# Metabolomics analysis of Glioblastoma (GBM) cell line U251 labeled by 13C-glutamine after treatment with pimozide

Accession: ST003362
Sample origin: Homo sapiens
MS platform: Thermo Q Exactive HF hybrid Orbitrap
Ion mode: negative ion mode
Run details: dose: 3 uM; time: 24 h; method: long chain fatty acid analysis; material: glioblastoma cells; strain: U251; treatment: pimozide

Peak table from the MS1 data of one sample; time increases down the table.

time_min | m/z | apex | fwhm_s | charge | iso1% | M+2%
5.95 | 285.125 | 2.6e5 | 5 | - | - | -
5.95 | 211.134 | 1.2e5 | 13 | - | - | -
5.96 | 231.106 | 7.7e4 | 1 | - | - | -
5.97 | 358.195 | 1.2e5 | 3 | - | - | -
5.97 | 183.139 | 8.9e4 | 3 | - | - | -
5.97 | 273.134 | 8.0e4 | 6 | - | - | -
5.98 | 357.192 | 5.9e5 | 3 | - | - | -
5.98 | 566.249 | 2.2e5 | 50 | - | - | -
5.98 | 287.186 | 8.3e4 | 3 | - | - | -
6.00 | 201.150 | 2.9e5 | 6 | 1 | 23 | -
6.00 | 219.103 | 2.3e5 | 10 | - | - | -
6.00 | 245.003 | 9.7e4 | 9 | - | - | -
6.01 | 254.148 | 1.8e5 | 17 | - | - | -
6.01 | 186.114 | 1.4e5 | 249 | - | - | -
6.01 | 279.127 | 3.7e5 | 3 | 1 | 9 | -
6.02 | 274.995 | 9.0e4 | 8 | - | - | -
6.02 | 539.211 | 1.7e5 | 28 | - | - | -
6.02 | 284.114 | 9.1e4 | 3 | - | - | -
6.03 | 255.026 | 8.6e4 | 10 | - | - | -
6.03 | 299.014 | 8.3e4 | 6 | - | - | -
6.03 | 243.160 | 1.3e5 | 7 | - | - | -
6.03 | 567.250 | 8.0e4 | 12 | - | - | -
6.04 | 411.235 | 1.3e5 | 6 | - | - | -
6.04 | 369.036 | 1.0e5 | 26 | - | - | -
6.05 | 264.992 | 1.2e5 | 221 | - | - | -
6.09 | 281.143 | 2.6e5 | 2 | 1 | 9 | -
6.09 | 336.993 | 8.0e4 | 8 | - | - | -
6.09 | 267.008 | 9.7e4 | 160 | - | - | -
6.09 | 257.004 | 7.8e4 | 78 | - | - | -
6.10 | 351.145 | 9.3e4 | 26 | - | - | -
6.10 | 281.176 | 7.7e4 | 7 | - | - | -
6.13 | 191.108 | 4.0e5 | 8 | - | - | -
6.14 | 281.004 | 7.7e4 | 139 | - | - | -
6.14 | 286.995 | 7.7e4 | 89 | - | - | -
6.15 | 387.028 | 1.5e5 | 42 | - | - | -
6.16 | 523.310 | 1.9e5 | 2 | 1 | 34 | -
6.16 | 217.003 | 1.3e5 | 124 | - | - | -
6.16 | 285.065 | 1.1e5 | 6 | - | - | -
6.16 | 401.006 | 9.6e4 | 64 | - | - | -
6.16 | 321.018 | 8.9e4 | 182 | - | - | -
6.16 | 237.150 | 3.5e5 | 9 | - | - | -
6.16 | 383.982 | 1.7e5 | 7 | 1 | 17 | -
6.16 | 187.098 | 1.0e5 | 14 | - | - | -
6.16 | 368.999 | 1.0e5 | 30 | - | - | -
6.16 | 594.153 | 1.1e5 | 25 | - | - | -
6.16 | 228.991 | 8.1e4 | 93 | - | - | -
6.16 | 285.171 | 8.0e4 | 9 | - | - | -
6.16 | 180.775 | 7.6e4 | 3 | - | - | -
6.16 | 225.025 | 3.3e5 | 6 | - | - | -
6.16 | 279.007 | 8.6e4 | 211 | - | - | -
6.16 | 397.998 | 9.1e4 | 6 | - | - | -
6.18 | 544.203 | 1.2e5 | 18 | - | - | -
6.18 | 405.018 | 1.5e5 | 103 | - | - | -
6.18 | 229.181 | 1.4e5 | 7 | - | - | -
6.18 | 391.000 | 1.2e5 | 230 | - | - | -
6.18 | 307.001 | 1.1e5 | 234 | - | - | -
6.18 | 398.031 | 7.7e4 | 6 | - | - | -
6.18 | 493.213 | 7.8e4 | 3 | - | - | -
6.19 | 355.064 | 2.9e5 | 3 | - | - | -
6.19 | 257.122 | 1.1e5 | 2 | - | - | -
6.20 | 207.139 | 1.2e5 | 7 | - | - | -
6.20 | 338.122 | 9.6e4 | 9 | - | - | -
6.21 | 430.094 | 8.2e4 | 3 | - | - | -
6.21 | 384.016 | 8.4e4 | 6 | - | - | -
6.22 | 343.177 | 9.6e4 | 11 | - | - | -
6.22 | 730.369 | 3.1e5 | 9 | 1 | 46 | -
6.22 | 335.148 | 1.9e5 | 9 | - | - | -
6.22 | 239.129 | 2.3e5 | 11 | - | - | -
6.22 | 255.149 | 2.2e5 | 9 | - | - | -
6.22 | 358.995 | 1.4e5 | 70 | - | - | -
6.22 | 665.393 | 1.4e5 | 6 | - | - | -
6.23 | 472.264 | 1.1e5 | 6 | - | - | -
6.23 | 204.945 | 7.7e4 | 160 | - | - | -
6.23 | 458.247 | 9.2e4 | 6 | - | - | -
6.24 | 258.154 | 1.6e5 | 6 | - | - | -
6.24 | 291.084 | 8.4e4 | 8 | - | - | -
6.26 | 457.245 | 3.2e5 | 6 | - | - | -
6.26 | 471.260 | 3.7e5 | 6 | - | - | -
6.26 | 474.235 | 1.3e5 | 6 | - | - | -
6.26 | 638.333 | 9.9e4 | 17 | 1 | 35 | -
6.28 | 289.087 | 5.4e5 | 11 | - | - | -
6.29 | 321.132 | 2.9e5 | 9 | 1 | 18 | -
6.29 | 227.166 | 2.2e5 | 10 | 1 | 16 | -
6.29 | 382.073 | 1.8e5 | 9 | - | - | -
6.29 | 251.129 | 9.4e4 | 8 | - | - | -
6.29 | 290.090 | 1.1e5 | 7 | - | - | -
6.30 | 353.070 | 1.2e5 | 9 | - | - | -
6.33 | 547.086 | 8.6e4 | 3 | - | - | -
6.34 | 652.349 | 9.8e4 | 18 | - | - | -
6.35 | 383.050 | 3.7e5 | 10 | 1 | 24 | -
6.35 | 498.290 | 5.1e5 | 3 | 1 | 32 | 9
6.36 | 255.106 | 1.1e5 | 3 | - | - | -
6.36 | 253.181 | 2.2e5 | 5 | - | - | -
6.36 | 437.303 | 1.3e5 | 7 | - | - | -
6.37 | 451.318 | 1.1e5 | 7 | 1 | 31 | -
6.37 | 281.143 | 1.0e5 | 3 | - | - | -
6.37 | 454.293 | 8.4e4 | 7 | 1 | 27 | -
6.39 | 285.207 | 1.5e5 | 11 | - | - | -
6.39 | 270.171 | 8.4e4 | 8 | - | - | -
6.40 | 279.127 | 2.5e5 | 3 | 1 | 13 | -
6.40 | 327.164 | 8.5e4 | 4 | - | - | -
6.41 | 380.245 | 1.1e5 | 7 | 1 | 22 | -
6.42 | 315.182 | 5.6e5 | 8 | 1 | 18 | -
6.44 | 213.150 | 4.2e5 | 11 | 1 | 13 | -
6.44 | 218.987 | 1.4e5 | 4 | - | - | -
6.45 | 427.987 | 1.1e5 | 3 | - | - | -
6.46 | 223.101 | 7.8e4 | 3 | - | - | -
6.49 | 187.134 | 4.7e5 | 6 | 1 | 11 | -
6.50 | 371.133 | 9.4e4 | 9 | - | - | -
6.50 | 241.145 | 1.2e5 | 9 | - | - | -
6.51 | 253.181 | 2.3e5 | 5 | 1 | 16 | -
6.51 | 201.077 | 7.9e4 | 12 | - | - | -
6.52 | 255.106 | 3.9e5 | 3 | 1 | 14 | -
6.52 | 201.114 | 2.1e5 | 10 | - | - | -
6.54 | 265.142 | 9.7e4 | 6 | 1 | 17 | -
6.55 | 353.197 | 1.1e5 | 10 | 1 | 25 | -
6.55 | 297.048 | 1.4e5 | 5 | - | - | -
6.56 | 237.150 | 2.6e5 | 8 | - | - | -
6.60 | 225.150 | 1.8e5 | 14 | 1 | 15 | -
6.60 | 283.101 | 1.7e5 | 3 | 1 | 15 | 10
6.61 | 209.155 | 5.8e5 | 5 | 1 | 13 | -
6.62 | 533.107 | 1.5e5 | 4 | - | - | -
6.64 | 317.107 | 1.5e5 | 4 | 1 | 17 | -
6.65 | 379.234 | 1.2e5 | 3 | - | - | -
6.65 | 365.219 | 1.1e5 | 3 | - | - | -
6.70 | 331.261 | 1.0e5 | 12 | - | - | -
6.71 | 340.196 | 2.1e5 | 4 | - | - | -
6.72 | 324.232 | 8.9e4 | 11 | - | - | -
6.73 | 498.290 | 2.9e5 | 3 | 1 | 31 | 10
6.75 | 392.302 | 2.6e5 | 11 | 1 | 22 | -
6.75 | 313.148 | 1.2e5 | 3 | - | - | -
6.75 | 361.132 | 9.6e4 | 3 | 1 | 20 | -
6.76 | 191.108 | 2.4e5 | 11 | - | - | -
6.77 | 237.150 | 3.3e5 | 8 | - | - | -
6.77 | 446.190 | 8.7e4 | 9 | - | - | -
6.77 | 378.287 | 2.8e5 | 11 | - | - | -
6.77 | 431.171 | 2.2e5 | 8 | 1 | 26 | 12
6.78 | 445.187 | 3.4e5 | 9 | - | - | -
6.78 | 215.166 | 1.7e5 | 5 | 1 | 15 | -
6.78 | 456.969 | 1.4e5 | 3 | 1 | 15 | -
6.78 | 239.129 | 3.5e5 | 12 | 1 | 15 | -
6.81 | 452.259 | 9.9e4 | 4 | 1 | 25 | -
6.83 | 340.196 | 1.4e5 | 3 | - | - | -
6.84 | 337.171 | 2.6e5 | 8 | - | - | -
6.85 | 277.112 | 1.2e5 | 3 | - | - | -
6.85 | 427.066 | 1.3e5 | 5 | 1 | 26 | -
6.85 | 492.077 | 8.3e4 | 3 | - | - | -
6.85 | 257.140 | 8.3e4 | 6 | - | - | -
6.86 | 211.134 | 4.7e5 | 7 | - | - | -
6.86 | 446.084 | 8.9e4 | 4 | - | - | -
6.87 | 515.079 | 2.0e5 | 4 | 1 | 31 | -
6.87 | 410.303 | 2.0e5 | 4 | 1 | 28 | -
6.87 | 547.015 | 1.4e5 | 4 | - | - | -
6.87 | 532.067 | 7.9e4 | 4 | - | - | -
6.88 | 529.095 | 1.6e5 | 4 | 1 | 34 | -
6.89 | 467.280 | 1.1e5 | 3 | 1 | 30 | -
6.89 | 481.296 | 1.2e5 | 3 | 1 | 25 | -
6.90 | 229.181 | 9.8e4 | 5 | - | - | -
6.90 | 269.131 | 2.1e5 | 4 | 1 | 18 | -
6.90 | 449.147 | 7.7e4 | 2 | - | - | -
6.91 | 229.145 | 2.9e5 | 7 | - | - | -
6.92 | 279.127 | 1.7e5 | 3 | - | - | -
6.94 | 199.134 | 1.8e5 | 8 | - | - | -
6.95 | 185.119 | 1.1e5 | 12 | - | - | -
6.96 | 451.318 | 1.7e5 | 5 | - | - | -
6.96 | 454.293 | 1.4e5 | 5 | 1 | 24 | -
6.97 | 437.303 | 2.0e5 | 5 | - | - | -
6.97 | 313.166 | 1.7e5 | 7 | - | - | -
6.98 | 273.092 | 1.7e5 | 9 | - | - | -
6.98 | 269.176 | 7.7e4 | 7 | - | - | -
7.01 | 227.166 | 2.3e5 | 9 | 1 | 14 | -
7.03 | 494.182 | 1.8e5 | 13 | - | - | -
7.03 | 281.176 | 1.6e5 | 13 | 1 | 18 | -
7.04 | 311.187 | 1.2e5 | 6 | - | - | -
7.06 | 388.271 | 9.6e4 | 6 | - | - | -
7.08 | 287.013 | 9.5e4 | 152 | - | - | -
7.09 | 201.150 | 1.7e5 | 6 | - | - | -
7.09 | 286.239 | 9.6e4 | 3 | - | - | -
7.09 | 337.030 | 9.6e4 | 97 | - | - | -
7.10 | 283.002 | 9.1e4 | 169 | - | - | -
7.10 | 433.013 | 7.9e4 | 151 | - | - | -
7.10 | 419.034 | 8.8e4 | 91 | - | - | -
7.11 | 303.008 | 8.3e4 | 143 | - | - | -
7.11 | 654.421 | 3.3e5 | 3 | 1 | 37 | -
7.11 | 329.048 | 1.6e5 | 4 | - | - | -
7.11 | 549.103 | 1.2e5 | 7 | 1 | 42 | -
7.12 | 380.248 | 1.1e5 | 3 | - | - | -
7.12 | 394.264 | 9.1e4 | 4 | - | - | -
7.13 | 461.182 | 1.1e5 | 6 | - | - | -
7.13 | 376.217 | 3.7e5 | 3 | 1 | 24 | -
7.13 | 428.314 | 8.3e4 | 3 | - | - | -
7.15 | 423.007 | 1.4e5 | 104 | - | - | -
7.15 | 335.015 | 8.0e4 | 89 | - | - | -
7.15 | 422.231 | 7.7e4 | 5 | - | - | -
7.15 | 411.239 | 2.5e5 | 6 | 1 | 28 | -
7.15 | 429.176 | 2.7e5 | 7 | - | - | -
7.16 | 475.197 | 2.5e5 | 7 | - | - | -
7.16 | 242.213 | 2.2e5 | 3 | 1 | 19 | -
7.16 | 269.140 | 1.0e5 | 11 | - | - | -
7.16 | 474.237 | 8.4e4 | 6 | - | - | -
